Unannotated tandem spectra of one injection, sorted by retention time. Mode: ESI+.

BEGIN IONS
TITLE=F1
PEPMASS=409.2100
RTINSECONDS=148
149.088 77
183.068 75
191.064 84
203.030 72
212.067 77
218.985 65
232.064 66
251.105 68
268.089 100
278.152 72
316.102 71
317.090 68
378.679 66
392.133 65
END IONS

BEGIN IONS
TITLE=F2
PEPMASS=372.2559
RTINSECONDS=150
83.883 89
101.059 91
108.966 87
133.079 81
148.069 81
172.114 98
198.115 89
207.133 93
239.074 100
265.078 85
292.057 83
326.111 100
367.230 98
370.256 80
END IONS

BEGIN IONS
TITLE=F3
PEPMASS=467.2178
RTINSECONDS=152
136.083 64
252.179 74
279.034 75
279.107 100
355.075 62
359.201 75
362.956 74
367.230 78
391.094 69
402.167 61
428.226 75
438.704 81
439.254 69
452.935 67
END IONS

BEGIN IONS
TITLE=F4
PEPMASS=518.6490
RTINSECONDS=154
110.099 88
129.108 83
227.094 80
250.072 85
253.093 80
267.159 85
335.169 85
384.077 80
389.211 80
416.163 90
417.211 100
455.157 86
463.251 83
491.242 88
END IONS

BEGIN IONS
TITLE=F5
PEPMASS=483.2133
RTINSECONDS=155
120.113 74
131.975 65
137.063 65
162.092 58
223.076 63
225.108 60
257.129 90
266.084 63
267.097 59
315.118 87
331.075 62
375.791 67
407.255 67
480.952 100
END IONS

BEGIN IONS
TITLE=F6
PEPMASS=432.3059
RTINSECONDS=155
140.079 16
177.110 35
193.086 19
221.074 16
253.020 19
296.201 24
303.087 16
309.201 16
353.221 19
371.222 16
382.207 16
402.698 19
415.254 100
416.254 46
END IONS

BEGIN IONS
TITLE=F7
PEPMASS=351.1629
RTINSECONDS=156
123.121 89
173.099 77
187.072 100
196.979 72
233.160 64
253.089 98
261.880 75
278.057 98
281.082 79
305.089 70
328.239 92
329.188 79
336.219 68
349.294 96
END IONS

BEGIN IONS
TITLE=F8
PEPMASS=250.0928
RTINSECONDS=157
95.084 32
118.097 31
120.056 26
142.994 33
158.014 43
163.028 36
163.117 31
184.065 32
185.036 33
188.135 35
191.107 100
207.077 33
229.015 30
233.142 33
END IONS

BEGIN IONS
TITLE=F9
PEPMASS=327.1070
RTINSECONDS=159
109.064 43
123.041 40
147.053 81
167.032 35
175.042 70
186.017 40
190.070 41
193.045 46
199.111 37
266.113 35
276.143 37
285.280 100
312.373 35
325.165 57
END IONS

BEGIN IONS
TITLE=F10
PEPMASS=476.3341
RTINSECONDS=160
177.118 56
179.065 57
181.046 49
201.042 44
237.093 55
265.146 45
310.084 44
385.232 59
404.477 59
435.483 55
459.278 81
460.285 100
464.687 47
474.160 47
END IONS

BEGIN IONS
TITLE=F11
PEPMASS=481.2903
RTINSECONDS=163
126.056 49
137.057 44
157.095 48
168.068 43
221.063 50
221.119 47
231.104 48
265.140 51
297.111 100
315.084 44
315.131 44
388.145 57
391.110 48
417.106 58
END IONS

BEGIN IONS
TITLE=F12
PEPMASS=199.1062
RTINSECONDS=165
109.901 17
121.026 29
133.036 71
137.095 79
154.059 100
155.068 86
162.054 57
177.049 72
183.106 72
END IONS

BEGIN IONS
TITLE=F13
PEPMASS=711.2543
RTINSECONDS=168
230.158 88
323.146 86
351.178 81
430.213 90
506.142 90
529.293 85
558.107 91
600.631 100
608.607 88
611.576 88
618.916 93
621.474 97
662.313 83
678.819 95
END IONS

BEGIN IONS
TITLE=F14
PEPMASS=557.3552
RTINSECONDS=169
110.070 45
152.148 45
181.050 54
255.091 100
267.158 50
287.086 49
377.112 48
471.866 71
534.879 55
540.292 50
552.928 50
555.298 50
555.707 58
555.801 53
END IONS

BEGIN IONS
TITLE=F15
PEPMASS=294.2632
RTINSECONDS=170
102.090 59
139.071 48
145.048 49
155.113 57
160.133 79
177.094 65
197.933 48
209.098 57
255.069 50
255.841 53
275.151 93
276.149 58
279.140 100
289.018 57
END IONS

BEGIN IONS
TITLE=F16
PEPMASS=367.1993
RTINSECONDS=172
129.067 66
132.101 56
185.047 57
236.111 59
236.848 58
254.138 66
275.069 56
278.044 57
285.995 62
332.097 65
356.719 61
364.732 67
365.159 72
365.190 100
END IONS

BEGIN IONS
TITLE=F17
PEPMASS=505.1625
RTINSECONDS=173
160.992 91
177.160 93
182.065 100
191.064 93
220.089 88
232.125 90
249.154 90
267.123 93
333.084 93
351.078 97
355.064 88
455.501 98
500.272 97
503.339 88
END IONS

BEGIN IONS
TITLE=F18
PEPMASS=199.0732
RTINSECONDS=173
92.966 42
95.049 24
122.024 34
125.023 31
128.948 31
140.053 26
141.054 31
155.069 100
155.113 40
156.081 38
157.994 43
165.050 35
167.034 35
180.107 27
END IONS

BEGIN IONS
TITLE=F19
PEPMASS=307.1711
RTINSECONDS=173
110.976 74
138.024 83
144.072 66
181.054 72
191.034 74
201.030 89
238.084 94
267.091 72
270.063 100
279.054 85
287.059 78
288.095 71
289.139 69
305.089 69
END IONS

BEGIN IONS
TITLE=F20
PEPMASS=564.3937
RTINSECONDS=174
104.064 31
133.089 32
143.120 30
161.065 32
265.114 30
303.087 30
359.069 37
388.136 32
397.239 35
432.118 34
484.218 30
488.150 38
496.150 30
547.333 100
END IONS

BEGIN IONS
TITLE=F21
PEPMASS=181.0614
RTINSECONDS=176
110.037 70
120.010 63
123.007 76
124.055 53
134.108 79
139.983 59
141.960 100
150.068 50
153.060 61
158.961 67
161.055 49
165.093 50
170.052 58
174.056 54
END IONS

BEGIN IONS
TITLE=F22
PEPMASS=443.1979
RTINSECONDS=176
177.961 76
196.059 81
232.113 84
241.087 91
273.148 100
283.158 79
335.147 69
407.906 76
413.124 74
426.173 72
429.156 91
429.297 72
441.210 71
441.342 78
END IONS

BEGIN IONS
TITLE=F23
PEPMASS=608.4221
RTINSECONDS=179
111.934 26
138.122 29
151.038 30
175.092 27
267.150 45
295.014 28
524.438 30
538.144 33
581.301 28
582.333 29
591.356 100
592.359 43
593.358 34
595.842 29
END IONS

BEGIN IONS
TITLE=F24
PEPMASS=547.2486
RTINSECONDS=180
239.068 42
267.072 41
281.146 40
284.124 40
321.681 37
372.128 48
443.150 49
475.561 41
480.251 43
490.448 47
494.888 47
526.997 59
544.207 100
545.242 46
END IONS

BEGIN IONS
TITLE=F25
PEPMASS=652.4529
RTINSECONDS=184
101.975 25
151.046 29
181.048 53
198.844 25
217.136 26
229.085 26
325.174 30
343.121 25
362.156 32
393.191 100
539.224 29
566.786 30
621.151 27
635.386 36
END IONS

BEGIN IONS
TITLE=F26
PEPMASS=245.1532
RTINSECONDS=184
114.092 73
162.123 97
171.105 83
172.103 75
183.103 100
189.119 75
191.112 83
198.199 83
201.078 76
207.148 97
214.085 88
228.131 76
243.100 80
243.234 78
END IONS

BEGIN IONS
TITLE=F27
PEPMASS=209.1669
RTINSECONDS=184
99.080 96
103.051 87
131.049 80
133.098 74
136.034 93
138.028 85
145.024 78
155.133 100
165.124 87
175.098 94
177.057 85
178.073 91
180.081 76
202.798 78
END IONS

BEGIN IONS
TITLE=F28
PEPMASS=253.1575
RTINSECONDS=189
124.157 72
141.051 82
148.122 72
171.037 72
195.065 100
205.074 88
207.097 81
208.080 79
211.093 84
215.098 93
215.871 74
245.072 77
246.069 75
251.121 84
END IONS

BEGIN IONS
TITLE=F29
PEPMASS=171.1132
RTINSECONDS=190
97.103 23
99.047 37
102.048 25
107.087 30
110.980 23
118.147 16
125.097 100
130.016 27
141.165 30
141.961 28
143.108 23
152.964 28
155.105 28
169.078 38
END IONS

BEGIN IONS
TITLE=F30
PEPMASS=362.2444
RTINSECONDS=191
124.077 48
167.070 75
177.113 85
179.110 43
181.052 46
199.124 100
221.080 43
221.134 45
232.073 71
265.109 47
265.163 45
273.066 41
319.113 47
330.084 47
END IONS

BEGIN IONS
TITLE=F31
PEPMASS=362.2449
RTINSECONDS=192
128.050 48
133.088 49
137.060 50
167.077 54
171.798 50
177.108 100
189.092 41
197.114 42
201.115 48
231.059 42
233.023 44
247.016 40
247.144 40
268.068 44
END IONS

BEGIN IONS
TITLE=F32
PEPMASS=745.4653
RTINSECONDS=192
138.085 72
144.088 92
234.101 73
339.123 75
404.277 72
476.216 72
605.156 88
618.214 84
621.355 84
650.825 77
668.901 73
686.364 84
702.321 73
717.032 100
END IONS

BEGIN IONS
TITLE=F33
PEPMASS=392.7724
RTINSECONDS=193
150.027 28
177.993 28
211.074 32
221.134 29
227.176 29
229.077 35
232.132 36
243.156 34
365.068 31
376.228 32
384.231 100
389.400 31
390.886 33
390.972 31
END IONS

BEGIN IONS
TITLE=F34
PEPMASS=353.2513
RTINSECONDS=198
122.013 26
190.995 26
201.008 26
237.170 27
247.094 29
295.154 23
297.013 28
307.116 24
334.204 23
337.212 26
351.181 52
351.200 42
351.213 100
351.354 24
END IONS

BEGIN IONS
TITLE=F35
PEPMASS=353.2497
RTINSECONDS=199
121.033 26
130.985 26
182.054 24
183.063 28
186.053 23
223.996 22
238.109 22
261.076 24
267.078 25
292.163 22
314.212 28
315.225 25
351.179 100
351.217 88
END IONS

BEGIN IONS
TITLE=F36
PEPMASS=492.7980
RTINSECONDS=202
129.102 74
132.102 98
151.037 100
181.100 42
185.079 63
186.126 43
251.105 42
253.097 60
399.116 48
461.264 56
461.758 44
462.282 42
462.768 43
488.261 48
END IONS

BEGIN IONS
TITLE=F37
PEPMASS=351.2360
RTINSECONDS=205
107.088 68
113.150 68
227.092 55
258.129 64
272.068 75
273.142 68
289.117 96
291.032 75
291.147 61
292.143 57
293.212 68
303.081 70
349.165 89
349.197 100
END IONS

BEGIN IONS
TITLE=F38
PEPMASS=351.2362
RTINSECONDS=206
192.084 59
232.144 71
233.112 84
235.097 98
237.109 87
243.054 66
257.143 62
293.132 89
294.140 100
333.207 69
348.254 61
349.113 100
349.160 80
349.203 70
END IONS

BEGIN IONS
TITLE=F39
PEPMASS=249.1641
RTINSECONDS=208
171.952 50
175.061 80
175.145 87
187.140 57
199.097 69
204.938 76
216.146 100
229.052 43
229.145 76
246.897 37
247.098 72
247.123 72
END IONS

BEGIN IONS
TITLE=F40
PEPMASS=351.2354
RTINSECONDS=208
177.092 31
227.095 35
230.053 35
235.093 100
293.139 30
293.304 35
300.108 53
330.370 36
333.877 34
335.207 34
345.400 40
349.133 33
349.157 36
349.200 41
END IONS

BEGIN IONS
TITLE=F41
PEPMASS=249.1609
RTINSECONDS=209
102.046 71
109.037 90
122.101 57
135.006 78
156.062 97
175.077 76
175.986 74
188.184 79
191.026 67
220.099 72
228.161 76
232.131 100
237.943 69
247.122 74
END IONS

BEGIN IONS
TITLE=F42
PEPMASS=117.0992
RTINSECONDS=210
111.224 100
115.059 91
END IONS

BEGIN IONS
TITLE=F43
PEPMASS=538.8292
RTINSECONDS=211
137.072 62
179.142 61
192.130 64
243.159 64
272.201 82
297.014 61
471.305 61
479.305 64
512.768 64
523.172 62
527.302 98
535.822 100
536.333 64
537.240 89
END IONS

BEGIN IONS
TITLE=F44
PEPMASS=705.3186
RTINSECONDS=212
140.047 58
152.062 31
163.075 29
177.089 67
181.049 100
209.075 33
234.130 32
301.109 50
325.148 29
343.101 44
437.275 31
518.983 30
689.068 30
695.744 33
END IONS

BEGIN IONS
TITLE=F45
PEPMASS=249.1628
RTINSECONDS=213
95.086 92
102.044 78
113.087 64
161.058 83
173.191 100
179.059 86
185.012 58
206.193 73
207.028 68
230.137 68
240.186 75
246.300 64
247.128 71
247.179 61
END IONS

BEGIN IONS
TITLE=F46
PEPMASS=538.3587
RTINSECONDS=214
221.139 72
235.078 75
242.074 75
243.147 97
281.156 69
351.134 76
371.103 70
408.236 76
426.674 80
466.259 72
516.307 69
535.291 69
535.815 77
536.297 100
END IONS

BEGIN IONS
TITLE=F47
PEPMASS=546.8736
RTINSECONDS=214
162.064 76
166.095 83
221.140 83
225.108 79
232.125 100
279.084 86
295.133 79
303.202 85
313.137 77
337.033 83
342.201 92
480.778 91
506.689 91
545.270 91
END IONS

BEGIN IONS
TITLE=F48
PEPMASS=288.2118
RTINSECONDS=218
130.064 54
133.114 57
139.106 40
155.142 42
169.124 43
171.081 100
184.091 50
198.105 42
213.126 46
215.135 42
231.142 41
242.802 41
251.174 46
273.210 45
END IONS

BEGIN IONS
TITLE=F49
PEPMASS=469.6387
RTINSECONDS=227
107.051 35
131.003 38
133.086 53
138.038 41
141.094 43
156.101 43
162.072 35
175.037 37
177.114 39
188.102 35
232.134 38
271.113 48
329.141 37
467.263 100
END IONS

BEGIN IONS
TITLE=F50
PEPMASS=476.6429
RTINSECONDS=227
102.070 33
133.087 60
177.115 100
188.104 57
191.799 42
199.123 90
221.136 49
243.152 40
253.175 36
287.184 34
292.847 42
334.102 36
346.173 36
370.245 34
END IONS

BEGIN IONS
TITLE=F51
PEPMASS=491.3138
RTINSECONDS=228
133.089 80
135.080 69
177.112 46
199.126 100
235.796 42
267.185 38
284.170 45
309.191 37
310.196 38
375.220 38
404.145 50
473.185 38
476.953 41
489.210 45
END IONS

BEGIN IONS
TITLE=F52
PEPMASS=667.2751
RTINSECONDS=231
127.083 78
137.060 79
146.071 74
265.085 76
321.185 83
369.223 76
393.064 78
416.159 74
525.965 100
570.307 89
570.640 90
617.892 75
663.518 90
665.015 87
END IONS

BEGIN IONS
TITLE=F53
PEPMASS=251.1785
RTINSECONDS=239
120.978 52
121.030 80
128.952 75
137.090 71
161.100 63
165.137 100
190.034 82
191.006 52
193.086 63
230.125 95
234.158 96
249.122 64
249.152 73
249.174 89
END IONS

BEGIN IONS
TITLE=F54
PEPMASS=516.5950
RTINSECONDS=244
146.095 46
177.113 100
199.121 56
221.135 71
243.143 63
243.802 39
256.164 44
278.151 39
280.179 48
285.087 44
285.837 41
309.174 52
325.695 41
514.807 83
END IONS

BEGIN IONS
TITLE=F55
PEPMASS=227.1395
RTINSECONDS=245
113.055 41
137.097 46
150.034 66
163.118 44
165.134 45
173.133 60
199.114 49
204.975 47
206.096 69
207.060 43
207.141 53
210.196 41
225.072 100
225.111 48
END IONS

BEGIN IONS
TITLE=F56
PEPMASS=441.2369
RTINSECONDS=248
124.086 52
172.046 48
190.045 51
190.094 59
192.138 57
196.048 48
204.069 59
211.021 49
223.243 59
279.203 49
378.086 47
415.112 62
438.311 48
439.227 100
END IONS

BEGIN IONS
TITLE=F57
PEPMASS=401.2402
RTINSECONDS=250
101.041 78
157.082 79
198.087 79
213.108 66
227.127 76
267.166 69
283.161 70
283.694 66
295.089 73
297.113 100
371.203 67
383.209 99
385.244 73
399.234 76
END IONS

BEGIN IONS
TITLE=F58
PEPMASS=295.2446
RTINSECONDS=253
100.085 21
138.094 20
160.132 100
169.122 27
169.140 18
179.142 19
211.172 26
235.127 22
257.254 23
269.108 21
277.208 25
278.221 18
293.140 24
293.170 20
END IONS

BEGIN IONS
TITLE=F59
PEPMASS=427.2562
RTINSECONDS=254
121.105 16
145.101 14
151.082 14
177.056 17
192.843 18
228.110 20
285.107 19
303.115 16
369.105 18
373.234 14
393.234 23
405.751 14
411.366 17
425.251 100
END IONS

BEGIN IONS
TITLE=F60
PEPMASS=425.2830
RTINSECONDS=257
174.072 100
236.129 91
237.136 81
277.172 64
284.103 77
309.201 69
312.102 78
361.093 70
373.688 83
377.963 66
384.213 78
406.244 78
410.317 66
423.227 100
END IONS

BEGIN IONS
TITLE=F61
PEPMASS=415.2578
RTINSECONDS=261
79.918 81
117.068 61
149.025 66
152.050 69
171.098 100
182.054 62
227.127 80
229.139 62
253.147 64
345.248 71
362.149 66
377.159 62
377.189 62
381.185 67
END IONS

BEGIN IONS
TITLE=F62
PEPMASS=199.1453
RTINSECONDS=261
90.945 35
106.994 48
107.089 47
125.097 100
135.084 50
136.088 27
140.105 33
144.115 37
153.092 34
171.139 49
171.165 8
171.212 10
172.103 31
172.210 11
END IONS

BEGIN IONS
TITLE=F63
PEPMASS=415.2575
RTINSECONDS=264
135.087 70
137.067 61
138.033 76
171.099 91
188.108 66
191.074 95
193.089 64
227.126 97
260.160 63
312.281 59
329.119 61
397.217 100
413.202 56
413.266 66
END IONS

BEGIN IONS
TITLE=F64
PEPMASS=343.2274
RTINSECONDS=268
109.066 60
132.990 54
151.114 56
170.060 100
207.114 75
228.164 79
237.075 72
253.213 56
259.080 84
277.149 67
307.207 58
311.221 61
321.164 81
325.242 67
END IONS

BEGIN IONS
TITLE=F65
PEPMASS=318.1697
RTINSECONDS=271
160.135 29
181.054 32
182.094 47
222.147 34
237.121 37
272.090 37
274.908 28
277.232 56
285.211 35
290.116 46
298.136 35
299.184 100
307.109 34
316.221 39
END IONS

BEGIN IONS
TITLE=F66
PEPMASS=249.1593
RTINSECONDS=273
143.013 22
161.025 20
187.007 21
191.174 21
196.118 20
204.155 22
209.115 20
219.191 20
223.127 20
229.193 20
235.121 23
239.028 24
247.131 100
247.210 20
END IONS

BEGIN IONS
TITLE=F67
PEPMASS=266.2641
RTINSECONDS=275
121.105 65
136.160 91
161.131 60
173.008 62
179.065 60
183.168 50
203.147 60
205.026 100
209.095 95
221.119 72
230.216 69
232.079 71
236.230 93
264.237 55
END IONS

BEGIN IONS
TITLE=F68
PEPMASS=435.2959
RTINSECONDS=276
102.068 50
121.066 44
178.121 47
205.120 41
209.087 53
220.179 47
244.153 42
249.148 39
279.141 39
313.158 45
402.075 41
417.262 40
433.213 50
433.260 100
END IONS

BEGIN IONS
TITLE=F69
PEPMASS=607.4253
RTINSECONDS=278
161.118 82
262.125 72
272.081 66
323.855 76
397.242 93
420.466 78
422.774 80
515.263 74
541.524 84
559.665 69
587.671 71
603.532 78
603.733 100
605.407 87
END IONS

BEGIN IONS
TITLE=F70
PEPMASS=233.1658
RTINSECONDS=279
107.088 81
110.920 53
118.063 61
174.101 53
191.087 88
199.892 100
200.128 83
202.155 24
205.103 80
216.164 78
223.098 75
226.122 64
231.144 75
231.253 59
END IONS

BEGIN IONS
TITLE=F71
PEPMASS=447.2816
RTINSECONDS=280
97.102 51
148.067 47
163.087 62
223.098 52
231.117 49
273.165 62
365.267 51
369.232 48
387.188 49
399.112 49
429.153 53
429.251 100
445.143 45
445.268 74
END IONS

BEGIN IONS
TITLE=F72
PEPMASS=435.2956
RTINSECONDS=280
171.100 32
209.081 31
214.170 32
263.116 32
271.081 31
319.106 40
342.120 33
357.190 36
390.854 33
401.338 33
417.261 47
426.063 35
433.210 33
433.250 100
END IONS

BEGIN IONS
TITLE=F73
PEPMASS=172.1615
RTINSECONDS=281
86.053 66
96.996 39
112.054 38
118.910 54
125.971 100
128.984 37
130.014 62
130.033 25
139.010 55
149.901 8
151.068 24
154.096 42
157.070 65
172.164 61
END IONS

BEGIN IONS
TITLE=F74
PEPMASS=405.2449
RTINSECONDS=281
159.122 79
165.050 83
237.143 67
265.105 84
287.198 78
289.151 97
290.136 78
293.134 97
323.172 72
354.165 100
380.719 90
385.229 65
386.077 65
387.223 69
END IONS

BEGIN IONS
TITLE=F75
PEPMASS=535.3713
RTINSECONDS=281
98.981 70
117.070 79
188.108 83
189.034 77
209.104 77
221.155 86
360.995 73
371.154 81
373.194 70
459.260 79
461.408 70
473.351 77
519.342 74
533.316 100
END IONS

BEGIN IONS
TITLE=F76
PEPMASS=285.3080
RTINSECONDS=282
99.049 32
125.063 23
125.101 27
140.115 28
143.106 46
151.016 21
163.148 19
165.022 29
228.107 21
240.231 100
241.231 45
243.226 25
269.036 23
273.033 23
END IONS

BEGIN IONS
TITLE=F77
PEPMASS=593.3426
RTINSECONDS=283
102.064 61
179.110 63
265.156 58
293.205 71
315.193 59
323.204 71
324.952 61
381.080 100
439.692 72
451.230 59
589.727 71
591.241 61
591.302 98
591.352 85
END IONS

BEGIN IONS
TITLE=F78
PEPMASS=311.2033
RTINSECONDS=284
135.003 93
135.119 63
151.109 57
161.100 57
165.083 57
166.087 60
191.042 58
209.118 65
242.130 72
265.185 63
273.128 60
274.133 74
309.166 100
309.198 58
END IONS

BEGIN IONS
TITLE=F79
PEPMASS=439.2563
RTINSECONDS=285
175.081 45
309.089 53
311.937 60
348.818 60
357.220 70
367.222 50
373.230 56
387.274 74
391.243 63
418.216 47
432.043 48
436.264 100
437.208 63
437.255 53
END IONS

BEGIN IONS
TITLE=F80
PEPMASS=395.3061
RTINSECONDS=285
125.097 37
136.943 29
165.121 29
171.120 34
211.134 32
227.134 35
298.098 31
301.686 31
319.188 31
349.722 30
359.265 55
377.272 49
378.272 31
393.215 100
END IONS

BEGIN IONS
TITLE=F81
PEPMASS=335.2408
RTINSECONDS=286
137.061 100
147.041 67
197.074 60
226.223 56
238.167 50
244.997 57
273.010 51
279.240 56
286.281 54
292.051 65
295.150 46
317.178 43
333.160 58
333.200 53
END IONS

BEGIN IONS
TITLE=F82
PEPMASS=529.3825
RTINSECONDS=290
232.134 98
269.180 82
305.211 80
335.216 86
384.342 84
476.408 98
489.145 96
493.350 84
511.359 88
515.905 80
519.033 89
519.196 82
526.418 93
527.295 100
END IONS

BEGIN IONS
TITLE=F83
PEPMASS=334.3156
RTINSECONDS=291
109.103 18
120.069 22
124.950 18
167.101 18
188.067 17
207.212 17
238.245 17
252.235 19
298.273 45
316.286 100
317.284 46
317.356 17
318.305 18
329.766 16
END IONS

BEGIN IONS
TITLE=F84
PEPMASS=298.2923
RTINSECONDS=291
127.012 22
139.076 21
151.155 23
182.863 17
190.155 26
233.239 20
239.123 18
240.128 22
250.245 18
257.155 30
262.251 31
278.247 35
280.264 100
281.265 34
END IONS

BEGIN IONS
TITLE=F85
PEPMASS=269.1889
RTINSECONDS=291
78.872 41
94.082 74
150.926 51
190.034 50
211.091 56
213.059 42
221.033 59
222.114 50
223.129 100
224.130 68
225.141 67
226.089 69
240.121 64
267.154 60
END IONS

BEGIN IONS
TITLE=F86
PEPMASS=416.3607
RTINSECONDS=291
105.963 33
118.086 100
177.078 43
191.111 34
227.164 37
329.069 39
335.162 33
336.084 33
377.031 41
380.253 44
382.149 33
397.245 34
398.261 36
407.906 38
END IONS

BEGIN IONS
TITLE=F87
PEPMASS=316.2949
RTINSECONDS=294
98.918 13
116.101 12
146.846 13
197.186 22
243.137 13
246.994 16
247.022 14
248.237 19
250.254 28
279.207 14
280.263 100
281.267 29
282.144 13
298.272 30
END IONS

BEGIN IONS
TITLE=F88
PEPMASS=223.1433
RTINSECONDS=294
95.121 33
109.101 71
134.964 75
140.933 33
143.011 84
179.112 48
182.094 34
189.098 55
191.114 100
193.080 40
201.098 89
205.089 55
207.063 70
207.094 68
END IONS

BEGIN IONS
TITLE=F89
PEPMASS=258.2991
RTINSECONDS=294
108.958 92
114.032 60
122.026 81
133.123 97
147.104 62
160.125 76
181.003 63
215.071 62
223.172 71
233.093 60
234.965 67
239.166 59
247.774 100
256.262 73
END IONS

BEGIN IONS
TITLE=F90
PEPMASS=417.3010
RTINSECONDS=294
118.039 82
118.086 95
137.067 82
164.077 79
191.078 81
283.168 89
297.243 88
327.191 82
329.249 84
337.194 82
349.220 79
357.008 100
383.288 79
415.283 88
END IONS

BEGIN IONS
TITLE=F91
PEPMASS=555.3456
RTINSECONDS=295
111.077 50
125.097 61
227.134 65
261.159 52
327.161 54
335.387 72
369.273 60
386.182 51
437.167 60
467.002 55
481.179 62
487.499 49
552.342 57
553.332 100
END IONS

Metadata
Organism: Homo sapiens
Mass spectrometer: maXis
Run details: clinical group: healthy; material: skin swab; method: electrospray ionization (positive), C18 reverse phase, maXis Impact; extract: ethanol-water (1:1)
Study: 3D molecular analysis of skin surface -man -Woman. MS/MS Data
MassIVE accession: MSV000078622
